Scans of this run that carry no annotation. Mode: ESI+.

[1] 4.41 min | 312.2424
Peak m/z  Relative
185.0509  100
133.0358  53
167.0387  52
266.1152  50
200.1818  36
95.0550  30
109.0732  27
121.0744  27
135.0929  25
213.0478  23
248.1046  20
87.0250  18
81.0383  17
107.0576  16
295.0473  16
116.0079  15
186.0544  14
88.0091  13
93.0403  13
83.0544  12
123.0907  11
149.1080  11
205.1768  10
97.0351  9
183.1539  9
267.1179  8
168.0420  8
73.9900  7
195.0356  7
76.0067  7
71.0525  6
140.0258  6
79.0212  6
111.0535  5
69.0366  5
67.0201  5

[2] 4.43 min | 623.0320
Peak m/z  Relative
540.0042  100
623.0316  89
477.9855  36
558.0156  34
393.9634  24
475.9901  24
455.9826  20
413.9705  16
415.9666  15
331.9438  12
541.0059  10
351.9511  9
289.9310  7
457.9774  6
353.9463  6
287.9363  4
329.9483  4
269.9233  4
373.9565  4
395.9597  4
290.9145  4
333.9388  4

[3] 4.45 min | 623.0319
Peak m/z  Relative
540.0037  100
623.0310  86
477.9852  39
558.0148  34
475.9897  24
393.9628  24
455.9828  19
413.9712  15
415.9661  15
331.9433  13
541.0071  11
351.9504  10
289.9313  8
457.9784  7
269.9236  6
353.9458  6
290.9159  5
333.9402  5
373.9555  5
329.9465  4
287.9350  4
395.9589  4

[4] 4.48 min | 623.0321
Peak m/z  Relative
540.0042  100
623.0312  87
477.9854  39
558.0156  34
393.9634  24
475.9894  22
455.9836  21
413.9706  15
415.9660  14
331.9435  13
351.9510  10
541.0074  9
289.9312  8
457.9795  6
290.9152  6
353.9460  5
373.9573  4
478.9840  4
269.9236  4

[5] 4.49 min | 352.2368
Peak m/z  Relative
352.2372  100
281.1964  9
155.0176  7
130.9754  6
167.0034  6
148.9902  5
112.9623  4
223.0326  4
350.1899  4
241.1766  4
119.0586  4

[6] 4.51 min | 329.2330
Peak m/z  Relative
133.0355  100
214.1993  71
87.0245  29
116.0071  25
109.0731  22
95.0556  16
88.0084  15
123.0906  13
215.2024  10
73.9907  10
312.2056  9
97.0715  9
81.0381  8
98.9782  7
179.1588  7
83.0543  5
134.0385  5
97.9941  4

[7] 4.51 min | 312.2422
Peak m/z  Relative
214.1991  100
109.0728  36
95.0552  34
135.0920  28
121.0748  20
81.0381  18
123.0909  15
215.2030  14
93.0398  14
98.9784  13
149.1093  13
107.0571  12
88.0090  12
97.9942  10
97.0360  9
79.0224  9
205.1770  9
83.0540  9
67.0208  7
116.0079  7
76.0069  5
179.1590  5
88.0438  4
102.0618  4
69.0353  4

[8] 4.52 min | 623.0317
Peak m/z  Relative
540.0043  100
623.0319  87
477.9853  37
558.0151  35
393.9637  26
475.9899  24
455.9824  20
415.9667  16
413.9717  15
331.9435  14
351.9510  9
541.0053  9
457.9783  7
289.9305  6
353.9480  5
333.9403  5
269.9235  4
290.9155  4
329.9483  4
395.9582  4

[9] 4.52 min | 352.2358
Peak m/z  Relative
155.0197  100
137.9916  12
334.1885  10
156.0234  6

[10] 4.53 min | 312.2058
Peak m/z  Relative
214.1990  100
95.0560  25
109.0731  24
98.9784  18
88.0086  16
215.2028  13
123.0903  13
81.0383  12
97.9941  12
135.0922  8
121.0747  6
102.0630  5
93.0401  5
97.0721  5
83.0545  5
116.0077  5
85.0695  4
137.1083  4
107.0575  4
88.0449  4

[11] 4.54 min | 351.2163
Peak m/z  Relative
155.0199  100
351.2154  59
341.2009  29
342.2049  18
334.1877  14
323.1890  13
137.9918  11
324.1934  10
288.1715  8
188.9984  6
156.0221  6
303.0483  6
314.1909  6
207.0097  5

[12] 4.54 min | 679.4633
Peak m/z  Relative
351.2163  100
352.2202  23
155.0201  12
334.1893  9
341.2019  8
312.2058  4

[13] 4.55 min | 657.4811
Peak m/z  Relative
312.2060  100
133.0358  68
329.2332  52
313.2092  21
330.2365  12
87.0245  7
214.1991  7
88.0085  7
197.1714  7
123.0906  5
179.1589  5
109.0733  4

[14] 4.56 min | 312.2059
Peak m/z  Relative
214.1991  100
95.0554  23
109.0729  23
98.9786  20
88.0086  17
215.2021  16
123.0908  13
81.0379  11
97.0715  11
135.0930  8
83.0541  8
97.9949  8
116.0068  7
85.0709  7
121.0750  6
67.0203  5
102.0630  5
88.0452  5
79.0221  4
137.1101  4

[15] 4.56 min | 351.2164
Peak m/z  Relative
155.0198  100
351.2165  56
341.2008  27
342.2051  21
323.1889  16
137.9915  14
334.1892  13
324.1923  9
288.1730  8
314.1898  7
156.0229  7
207.0105  5
303.0499  4
188.9985  4

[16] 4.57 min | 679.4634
Peak m/z  Relative
351.2163  100
352.2198  22
155.0200  11
334.1891  8
341.2015  7
312.2055  4

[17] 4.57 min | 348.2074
Peak m/z  Relative
341.2015  100
155.0197  96
323.1900  56
303.0486  25
334.1872  21
342.2044  21
188.9985  13
207.0111  12
288.1725  12
324.1919  12
314.1901  10
137.9919  9
170.9862  7
133.0353  6
95.0558  6
152.0101  5
286.0214  4
124.9750  4

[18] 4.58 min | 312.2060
Peak m/z  Relative
214.1991  100
98.9778  29
109.0733  25
95.0558  22
88.0085  19
123.0905  16
81.0384  15
97.0713  14
215.2024  13
97.9943  11
116.0062  9
83.0540  7
67.0203  7
102.0632  6
71.0519  5
85.0706  4

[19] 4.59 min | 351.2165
Peak m/z  Relative
155.0198  100
351.2157  53
341.2016  25
342.2058  19
334.1891  14
137.9915  13
323.1902  13
324.1940  11
288.1730  7
303.0480  6
314.1878  6
170.9862  5
156.0240  5
207.0105  5
306.1849  4
270.1604  4

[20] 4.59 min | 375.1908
Peak m/z  Relative
358.1874  100
375.1906  98
343.1634  64
359.1910  29
211.0611  20
344.1668  17
319.1250  12
179.0320  8
302.1213  8
360.1886  7
154.9935  5
195.0644  5

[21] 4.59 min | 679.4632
Peak m/z  Relative
351.2166  100
352.2209  23
155.0199  13
334.1894  9
350.2209  8
341.2012  8
312.2061  5

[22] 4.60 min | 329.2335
Peak m/z  Relative
133.0355  100
214.1990  76
87.0244  46
116.0072  32
88.0084  24
109.0729  19
95.0557  19
73.9906  17
186.0542  16
185.0506  14
215.2028  12
123.0907  12
81.0380  12
98.9784  11
167.0385  11
168.0422  9
97.0715  8
281.1340  8
85.0697  7
97.9943  7
71.0525  6
134.0378  6
83.0542  6
312.2066  6
69.9949  5
197.1706  4
213.0480  4
214.0506  4

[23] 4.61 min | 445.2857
Peak m/z  Relative
186.1292  100
72.0477  19
214.1256  15
187.1321  15

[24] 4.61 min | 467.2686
Peak m/z  Relative
354.1798  100
467.2681  60
254.1218  30
355.1828  23
255.1262  5

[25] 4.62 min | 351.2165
Peak m/z  Relative
155.0194  100
351.2165  68
279.1808  21
334.1891  17
137.9931  16
288.1704  14
341.2002  13
323.1905  12
342.2025  11
314.1872  9
148.9883  9
335.1910  8
207.0088  6
349.1848  6
332.1999  6
106.0439  6
280.1794  6
300.1858  5
319.1270  5

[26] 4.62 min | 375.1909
Peak m/z  Relative
375.1907  100
358.1869  99
343.1632  67
359.1902  29
211.0610  22
344.1663  16
319.1252  12
179.0320  9
302.1216  8
360.1879  6
154.9929  5
345.1649  4

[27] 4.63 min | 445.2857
Peak m/z  Relative
186.1290  100
72.0474  22
187.1322  15
214.1262  13

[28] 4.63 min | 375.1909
Peak m/z  Relative
358.1874  100
375.1902  93
343.1632  68
359.1904  30
344.1662  20
211.0611  19
319.1245  11
360.1903  8
179.0330  7
302.1211  6
195.0636  5
345.1637  4
154.9936  4

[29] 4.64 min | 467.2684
Peak m/z  Relative
354.1801  100
467.2677  56
299.2464  44
254.1218  31
355.1839  21
255.1257  6

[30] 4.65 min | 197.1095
Peak m/z  Relative
154.0506  100
98.0297  43
70.0322  39
124.0853  38
197.1098  37
169.1128  32
100.0471  14
153.0426  14
195.0953  9
72.0486  8
155.0544  7
125.0463  5
137.0469  5
95.0200  5
127.0597  5
98.9464  4
121.0003  4

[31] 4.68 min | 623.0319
Peak m/z  Relative
540.0036  100
623.0311  83
477.9843  40
558.0145  33
393.9633  25
475.9895  25
455.9818  20
413.9711  15
415.9670  15
331.9435  13
351.9514  11
541.0050  9
289.9318  8
457.9792  6
395.9574  5
353.9468  5
269.9233  5
329.9480  5
125.9652  5
287.9353  4
290.9156  4
373.9552  4
333.9403  4

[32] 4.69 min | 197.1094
Peak m/z  Relative
154.0509  100
98.0307  64
197.1095  44
70.0319  43
169.1112  43
124.0857  42
153.0444  20
72.0479  16
137.0452  14
100.0455  10
195.0938  10
141.1150  7
105.0044  7
121.0017  7
98.9460  6
127.0630  5
180.0802  4
149.0831  4

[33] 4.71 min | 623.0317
Peak m/z  Relative
540.0038  100
623.0317  85
477.9849  39
558.0148  34
393.9635  26
475.9898  24
455.9826  20
413.9711  14
331.9436  14
415.9664  13
351.9516  11
541.0068  9
289.9318  8
457.9788  6
353.9464  6
333.9398  5
269.9238  5
287.9357  5
290.9146  5
395.9595  5
329.9486  5
125.9659  4
311.9372  4
373.9554  4
478.9839  4

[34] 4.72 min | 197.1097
Peak m/z  Relative
154.0508  100
124.0855  51
70.0317  49
197.1088  43
98.0308  38
169.1124  26
153.0415  24
105.0053  21
119.0234  20
100.0471  14
72.0478  13
91.0231  10
141.1137  10
155.0620  7
111.9998  6
99.0337  6
195.0946  5
71.0363  4
77.0062  4

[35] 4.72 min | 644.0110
Peak m/z  Relative
299.2461  100
300.2492  27
225.2049  15
317.2585  15
145.0266  10
111.0897  9
109.0746  9
95.0562  8
137.1070  8
207.1933  8
125.1059  6
97.0718  5
243.2198  5
127.0139  5
151.1258  5
261.2284  5
123.0903  5

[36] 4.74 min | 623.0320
Peak m/z  Relative
540.0040  100
623.0316  83
477.9856  40
558.0146  33
393.9635  24
475.9899  22
455.9828  21
415.9665  14
331.9434  13
413.9704  13
351.9514  9
541.0070  9
289.9315  6
457.9791  6
353.9477  5
333.9390  5
373.9550  5
291.9263  5
269.9239  5
329.9481  5
290.9146  4
478.9841  4

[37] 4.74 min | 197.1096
Peak m/z  Relative
154.0507  100
98.0305  79
197.1098  48
124.0861  47
70.0314  39
169.1123  24
72.0475  16
153.0417  14
105.0053  12
91.0234  12
100.0476  10
98.9451  8
195.0919  8
111.9999  7
119.0228  7
155.0569  6
180.0807  6
77.0083  5
110.0322  5

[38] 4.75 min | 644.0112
Peak m/z  Relative
299.2467  100
225.2032  24
317.2584  20
300.2515  20
155.0584  17
644.0061  17
86.0650  15
151.1249  13
111.0897  12
207.1894  12
243.2192  11
125.1069  11
129.0760  10
86.0290  10
127.0607  10
515.2694  9
342.2269  9
145.0296  9
171.0546  9
120.0549  9
301.2574  8
95.0580  8
110.0743  8
110.0482  8
137.1059  7
343.2336  7
84.0490  7
115.0584  7
183.1286  7
592.2569  6
168.9946  6
109.0732  6
110.0023  6
312.1998  6
123.0902  6
320.1309  6

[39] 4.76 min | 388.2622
Peak m/z  Relative
130.0241  100
148.0370  63
102.0259  30
84.0137  27
315.1718  15
297.1637  9
95.0555  9
149.0399  7
237.0103  7
97.0712  6
333.1802  6
148.9863  5
200.9890  5
279.1509  5
130.9765  4
340.1581  4
370.2455  4

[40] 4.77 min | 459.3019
Peak m/z  Relative
186.1292  100
187.1326  17
72.0476  16
214.1254  13
200.1465  12
86.0660  9
328.2022  6
132.0763  4
368.2045  4

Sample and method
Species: Bacillus sp.
Instrument: impact HD
Extract: SPE HLB, 100% MeOH elution
Setting: human skin isolate
Medium: TSB
Material: culture extract of skin isolate
Title: Human Skin Microbiome Isolates
MassIVE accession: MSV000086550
